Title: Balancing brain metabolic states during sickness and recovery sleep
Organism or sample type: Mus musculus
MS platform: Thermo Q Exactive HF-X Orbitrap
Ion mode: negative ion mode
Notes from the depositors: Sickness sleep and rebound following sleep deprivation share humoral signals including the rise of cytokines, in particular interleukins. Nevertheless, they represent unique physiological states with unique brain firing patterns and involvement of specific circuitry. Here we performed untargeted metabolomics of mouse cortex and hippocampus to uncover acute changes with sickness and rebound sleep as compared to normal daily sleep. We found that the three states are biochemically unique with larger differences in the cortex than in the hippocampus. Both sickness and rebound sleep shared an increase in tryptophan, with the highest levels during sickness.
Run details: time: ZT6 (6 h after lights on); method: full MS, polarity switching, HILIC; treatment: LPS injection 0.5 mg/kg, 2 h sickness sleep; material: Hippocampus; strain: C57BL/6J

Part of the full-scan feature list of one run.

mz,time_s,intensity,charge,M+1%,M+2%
99.020,169,1.2e6,-,-,-
172.063,169,1.1e6,-,-,-
82.030,169,1.1e6,1,11,47
68.014,169,1.0e6,-,-,-
97.041,169,1.0e6,-,-,-
134.072,169,1.0e6,-,-,-
107.025,169,9.4e5,-,-,-
116.928,169,9.4e5,-,-,-
135.067,169,9.1e5,-,-,-
108.020,169,8.7e5,-,-,-
96.057,169,8.7e5,-,-,-
90.010,169,8.1e5,-,-,-
162.078,169,8.1e5,-,-,-
162.067,169,7.9e5,-,-,-
146.072,169,7.7e5,-,-,-
175.062,169,7.7e5,-,-,-
108.057,169,7.6e5,-,-,-
144.057,169,7.6e5,-,-,-
177.078,169,7.4e5,-,-,-
116.025,169,7.4e5,-,-,-
149.047,169,7.3e5,-,-,-
173.083,169,7.1e5,-,-,-
213.089,169,7.1e5,-,-,-
104.025,169,6.8e5,-,-,-
174.078,169,6.2e5,-,-,-
189.078,169,6.0e5,-,-,-
184.063,169,5.4e5,-,-,-
93.009,169,5.4e5,-,-,-
65.998,169,5.2e5,-,-,-
161.047,169,4.7e5,-,-,-
188.094,169,4.2e5,-,-,-
165.078,169,4.1e5,-,-,-
150.031,169,4.0e5,-,-,-
204.089,169,3.9e5,-,-,-
119.061,169,3.9e5,-,-,-
173.047,169,3.9e5,-,-,-
185.083,169,3.9e5,-,-,-
164.083,169,3.9e5,-,-,-
210.078,169,3.8e5,-,-,-
146.036,169,3.8e5,-,-,-
135.056,169,3.7e5,-,-,-
138.031,169,3.7e5,-,-,-
117.020,169,3.6e5,-,-,-
152.046,169,3.4e5,-,-,-
135.945,170,2.8e6,-,-,-
311.168,170,9.1e5,1,22,-
524.278,170,7.6e5,1,29,-
116.934,170,4.4e5,-,-,-
255.233,171,4.4e6,-,-,-
154.087,171,1.2e6,-,-,-
325.184,171,9.5e5,-,-,-
241.072,171,7.1e5,2,32,-
279.163,171,4.5e5,-,-,-
81.046,172,1.4e6,-,-,-
239.140,172,5.0e5,-,-,-
92.025,173,2.6e6,-,-,-
130.041,173,1.9e6,-,-,-
124.051,173,1.7e6,-,-,-
112.985,173,1.6e6,-,-,-
80.965,173,1.2e6,-,-,-
106.032,173,3.9e5,-,-,-
135.945,174,3.3e6,-,-,-
248.080,174,2.2e6,2,26,-
87.009,174,1.3e6,-,-,-
265.148,174,1.3e6,-,-,-
137.940,174,1.2e6,-,-,-
190.054,174,1.2e6,-,-,-
114.936,174,1.0e6,-,-,-
136.991,174,8.7e5,-,-,-
478.294,174,6.0e5,1,20,-
500.278,174,6.0e5,-,-,-
177.023,174,5.0e5,-,-,-
297.153,174,4.6e5,-,-,-
91.030,176,2.3e6,-,-,-
208.065,176,2.0e6,1,9,-
582.341,176,1.4e6,1,31,-
76.988,176,9.6e5,-,-,-
178.067,176,8.4e5,-,-,-
452.278,176,8.4e5,-,-,-
213.041,176,8.3e5,-,-,-
584.357,176,7.2e5,-,-,-
241.996,176,5.2e5,-,-,-
100.040,176,4.6e5,-,-,-
158.082,176,4.6e5,-,-,-
437.267,176,3.9e5,-,-,-
157.050,176,3.7e5,-,-,-
135.031,176,3.6e5,-,-,-
112.999,176,3.6e5,-,-,-
480.309,176,3.2e5,-,-,-
176.039,177,4.9e6,1,8,-
409.236,177,4.8e6,1,18,-
117.056,177,4.4e6,-,-,-
143.035,177,3.2e6,-,-,-
469.100,177,3.2e6,1,19,-
435.252,177,2.5e6,1,18,-
261.134,177,2.3e6,-,-,-
129.056,177,2.3e6,-,-,-
159.103,177,1.2e6,-,-,-
126.031,177,1.2e6,-,-,-
494.325,177,9.8e5,-,-,-
468.104,177,9.3e5,-,-,-
86.025,177,9.2e5,-,-,-
308.163,177,9.0e5,-,-,-
226.109,177,8.2e5,-,-,-
69.009,177,7.5e5,-,-,-
372.179,177,7.3e5,-,-,-
451.090,177,6.7e5,-,-,-
293.151,177,6.2e5,-,-,-
464.278,177,5.9e5,-,-,-
201.124,177,5.5e5,-,-,-
114.019,177,5.1e5,-,-,-
99.045,177,4.9e5,-,-,-
187.097,177,4.7e5,-,-,-
185.046,177,4.5e5,-,-,-
231.135,177,4.3e5,-,-,-
273.091,177,3.9e5,-,-,-
127.040,177,3.7e5,-,-,-
120.020,177,3.3e5,-,-,-
201.113,177,3.2e5,-,-,-
123.056,178,5.0e6,-,-,-
130.051,178,3.7e6,-,-,-
134.047,178,3.3e6,-,-,-
111.009,178,2.8e6,1,10,-
103.004,178,2.3e6,-,-,-
275.088,178,2.3e6,-,-,-
136.019,178,2.2e6,1,9,-
72.017,178,2.1e6,-,-,-
137.036,178,1.9e6,-,-,-
176.076,178,1.7e6,-,-,-
180.034,178,1.6e6,-,-,-
95.025,178,1.6e6,-,-,-
111.020,178,1.6e6,-,-,-
227.587,178,1.5e6,2,29,-
131.071,178,1.5e6,-,-,-
99.009,178,1.3e6,-,-,-
213.012,178,1.2e6,-,-,-
143.071,178,1.2e6,-,-,-
156.067,178,1.1e6,-,-,-
131.035,178,9.7e5,-,-,-
145.050,178,9.6e5,-,-,-
101.024,178,9.3e5,-,-,-
225.589,178,8.7e5,-,-,-
174.023,178,8.6e5,-,-,-
241.083,178,8.5e5,-,-,-
170.082,178,8.5e5,-,-,-
158.046,178,8.4e5,-,-,-
108.996,178,8.3e5,-,-,-
165.056,178,7.7e5,-,-,-
78.959,178,6.9e5,-,-,-
233.103,178,5.2e5,-,-,-
188.057,178,5.2e5,-,-,-
145.087,178,4.9e5,-,-,-
133.087,178,4.7e5,-,-,-
192.034,178,4.5e5,-,-,-
215.092,178,4.1e5,-,-,-
156.030,178,4.0e5,-,-,-
201.077,178,3.8e5,-,-,-
167.046,178,3.7e5,-,-,-
112.040,178,3.6e5,-,-,-
103.999,178,3.6e5,-,-,-
141.056,178,3.5e5,-,-,-
227.104,178,3.4e5,-,-,-
142.051,178,3.4e5,-,-,-
145.014,178,3.2e5,-,-,-
432.181,179,2.2e6,1,18,-
151.051,179,2.0e6,-,-,-
306.076,179,1.7e6,-,-,-
225.089,179,6.8e5,-,-,-
88.040,179,5.8e5,-,-,-
215.587,179,5.2e5,-,-,-
185.082,179,4.9e5,-,-,-
474.191,179,4.6e5,-,-,-
215.104,179,4.1e5,-,-,-
121.052,180,3.7e6,-,-,-
91.030,180,2.5e6,-,-,-
133.052,180,2.5e6,-,-,-
147.068,180,1.8e6,-,-,-
157.052,180,1.6e6,-,-,-
159.068,180,1.4e6,-,-,-
175.063,180,1.2e6,-,-,-
148.063,180,1.1e6,-,-,-
200.094,180,7.4e5,-,-,-
160.062,180,7.2e5,-,-,-
89.023,180,7.2e5,-,-,-
66.010,180,6.9e5,-,-,-
202.073,180,6.5e5,-,-,-
216.089,180,6.2e5,-,-,-
187.062,180,6.1e5,-,-,-
190.073,180,6.1e5,-,-,-
212.094,180,5.1e5,-,-,-
201.089,180,4.6e5,-,-,-
158.072,180,4.6e5,-,-,-
191.057,180,4.3e5,-,-,-
223.074,180,4.3e5,-,-,-
160.051,180,4.2e5,-,-,-
164.046,180,4.0e5,-,-,-
252.100,180,3.9e5,-,-,-
155.046,180,3.9e5,-,-,-
151.062,180,3.8e5,-,-,-
94.005,180,3.8e5,-,-,-
229.084,180,3.3e5,-,-,-
378.241,181,8.9e5,1,15,-
129.092,183,2.4e6,-,-,-
170.997,183,5.2e5,-,-,-
96.969,184,1.9e6,-,-,-
143.108,186,3.4e6,-,-,-
75.009,186,1.8e6,-,-,-
221.030,188,4.1e5,-,-,-
93.034,189,4.4e6,-,-,-
106.041,189,3.8e6,-,-,-
89.031,189,1.4e6,-,-,-
187.042,189,9.3e5,-,-,-
128.035,190,3.5e6,-,-,-
91.029,190,1.8e6,-,-,-
96.969,191,2.0e6,-,-,-
219.107,191,1.9e6,-,-,-
146.082,191,4.4e5,-,-,-
143.107,192,3.6e6,-,-,-
91.028,192,2.3e6,-,-,-
103.040,192,2.2e6,-,-,-
85.029,192,1.5e6,-,-,-
157.123,196,4.8e6,-,-,-
353.145,197,4.4e5,1,26,-
89.031,199,3.4e6,-,-,-
91.028,199,3.1e6,-,-,-
89.018,199,2.8e6,-,-,-
115.076,200,4.8e6,-,-,-
128.035,200,4.0e6,-,-,-
219.175,202,2.9e6,-,-,-
73.029,202,2.6e6,-,-,-
281.099,202,4.1e5,-,-,-
115.076,204,4.9e6,-,-,-
157.123,204,4.4e6,-,-,-
174.041,204,2.4e6,-,-,-
87.009,205,2.1e6,-,-,-
109.040,205,1.9e6,-,-,-
107.036,205,1.7e6,-,-,-
132.056,205,1.1e6,-,-,-
236.005,205,1.0e6,-,-,-
133.052,205,7.0e5,-,-,-
121.052,205,6.1e5,-,-,-
163.062,205,5.1e5,-,-,-
136.051,205,5.0e5,-,-,-
150.067,205,4.8e5,-,-,-
111.056,205,3.9e5,-,-,-
87.045,207,3.9e6,-,-,-
273.076,208,1.0e6,-,-,-
156.963,208,6.6e5,-,-,-
146.966,208,3.8e5,-,-,-
87.009,209,2.6e6,-,-,-
89.269,210,1.3e6,-,-,-
186.045,216,3.7e6,1,8,29
221.012,216,1.9e6,-,-,-
289.037,216,5.4e5,-,-,-
89.040,217,1.6e6,-,-,-
88.780,217,1.3e6,-,-,-
263.041,217,3.4e5,-,-,-
134.047,218,2.7e6,-,-,-
377.040,218,5.8e5,-,-,-
91.031,218,5.1e5,-,-,-
181.050,219,4.4e6,1,13,-
160.061,219,7.2e5,-,-,-
107.061,219,3.2e5,-,-,-
115.076,220,4.9e6,-,-,-
129.019,220,3.7e6,-,-,-
178.018,220,2.1e6,-,-,-
270.975,222,3.4e5,-,-,-
223.119,223,7.2e5,1,17,-
87.045,224,3.8e6,-,-,-
191.020,224,3.1e6,-,-,-
129.092,224,2.7e6,-,-,-
84.009,224,1.5e6,-,-,-
89.031,225,2.9e6,-,-,-
89.018,225,2.6e6,-,-,-
157.123,228,4.7e6,-,-,-
93.034,228,4.6e6,-,-,-
73.029,228,2.7e6,-,-,-
121.029,229,4.4e6,-,-,-
129.019,229,4.3e6,-,-,-
87.045,229,4.0e6,-,-,-
219.175,229,3.3e6,-,-,-
103.040,229,2.0e6,-,-,-
96.969,229,1.9e6,-,-,-
372.970,229,3.4e5,-,-,-
119.035,231,6.7e5,-,-,-
128.035,232,4.1e6,-,-,-
109.041,232,1.8e6,-,-,-
132.057,232,1.5e6,-,-,-
121.052,232,1.1e6,-,-,-
163.062,232,8.4e5,-,-,-
145.052,232,8.4e5,-,-,-
148.051,232,7.8e5,-,-,-
82.041,232,7.2e5,-,-,-
136.051,232,7.0e5,-,-,-
120.057,232,6.8e5,-,-,-
131.036,232,6.2e5,-,-,-
147.067,232,6.0e5,-,-,-
118.041,232,5.5e5,-,-,-
124.051,232,5.3e5,-,-,-
171.067,232,5.0e5,-,-,-
122.036,232,4.9e5,-,-,-
150.067,232,4.9e5,-,-,-
157.052,232,4.4e5,-,-,-
130.041,232,4.3e5,-,-,-
177.078,232,4.2e5,-,-,-
162.067,232,4.0e5,-,-,-
159.067,232,3.9e5,-,-,-
105.046,232,3.5e5,-,-,-
138.067,232,3.5e5,-,-,-
108.020,232,3.2e5,-,-,-
121.029,233,4.3e6,-,-,-
174.041,234,2.5e6,-,-,-
166.993,234,1.2e6,-,-,-
138.019,235,3.4e6,-,-,-
169.017,235,1.1e6,-,-,-
91.030,235,8.6e5,-,-,-
92.025,235,6.8e5,-,-,-
134.059,235,4.5e5,-,-,-
239.044,236,1.5e6,-,-,-
134.043,237,6.9e5,-,-,-
134.043,237,4.2e5,-,-,-
85.029,238,1.5e6,-,-,-
448.040,238,5.8e5,-,-,-
101.061,240,4.7e6,-,-,-
128.035,240,4.6e6,-,-,-
93.034,240,4.2e6,-,-,-
106.041,240,4.2e6,-,-,-
143.108,240,3.6e6,-,-,-
129.092,240,2.6e6,-,-,-
174.041,240,2.6e6,-,-,-
107.036,240,2.1e6,1,5,-
84.009,240,1.3e6,-,-,-
112.051,240,1.2e6,-,-,-
112.985,240,9.2e5,-,-,-
134.035,240,8.8e5,-,-,-
91.030,240,5.4e5,-,-,-
121.052,240,4.7e5,-,-,-
163.062,240,4.6e5,-,-,-
138.019,241,3.7e6,-,-,-
157.123,245,4.6e6,-,-,-
135.044,245,3.6e6,1,5,-
477.177,245,1.3e6,1,18,-
135.945,245,9.1e5,-,-,-
288.071,245,6.4e5,1,15,-
312.095,245,5.4e5,1,17,-
128.035,246,4.5e6,-,-,-
541.172,246,3.2e6,1,21,-
540.176,246,7.3e5,-,-,-
637.160,246,5.3e5,1,26,-
131.035,246,4.8e5,-,-,-
555.168,246,3.9e5,1,22,-
302.066,246,3.7e5,-,-,-
112.052,247,1.3e6,-,-,-
92.025,247,8.1e5,-,-,-
76.970,247,6.5e5,-,-,-
140.986,247,3.5e5,-,-,-
106.041,249,4.4e6,-,-,-
107.036,249,3.1e6,1,3,-
134.060,249,1.1e6,-,-,-
187.042,249,1.0e6,-,-,-
132.057,249,1.0e6,-,-,-
134.035,249,9.1e5,-,-,-
121.052,249,7.0e5,-,-,-
148.052,249,6.6e5,-,-,-
163.062,249,6.5e5,-,-,-
91.030,249,6.0e5,-,-,-
145.052,249,4.6e5,-,-,-
131.036,249,3.9e5,-,-,-
152.002,250,9.7e5,-,-,-
128.035,251,4.8e6,-,-,-
466.102,251,7.4e5,1,25,-
76.970,251,5.8e5,-,-,-
85.029,252,1.7e6,-,-,-
84.009,252,1.3e6,-,-,-
93.001,252,8.0e5,-,-,-
134.052,252,3.3e5,-,-,-
121.029,253,4.5e6,-,-,-
112.052,253,2.8e6,-,-,-
129.092,254,2.8e6,-,-,-
174.041,254,2.6e6,-,-,-
255.233,255,3.6e6,-,-,-
143.108,256,3.7e6,-,-,-
116.035,256,7.3e5,-,-,-
109.041,257,1.8e6,-,-,-
83.025,257,1.5e6,-,-,-
132.057,257,1.1e6,-,-,-
91.030,257,9.3e5,-,-,-
121.052,257,7.6e5,-,-,-
163.062,257,7.5e5,-,-,-
136.051,257,7.3e5,-,-,-
148.051,257,7.3e5,-,-,-
145.052,257,6.9e5,-,-,-
82.041,257,6.6e5,-,-,-
120.057,257,6.4e5,-,-,-
134.036,257,5.8e5,-,-,-
133.052,257,5.4e5,-,-,-
122.036,257,5.0e5,-,-,-
130.041,257,4.5e5,-,-,-
150.067,257,4.4e5,-,-,-
171.066,257,4.2e5,-,-,-
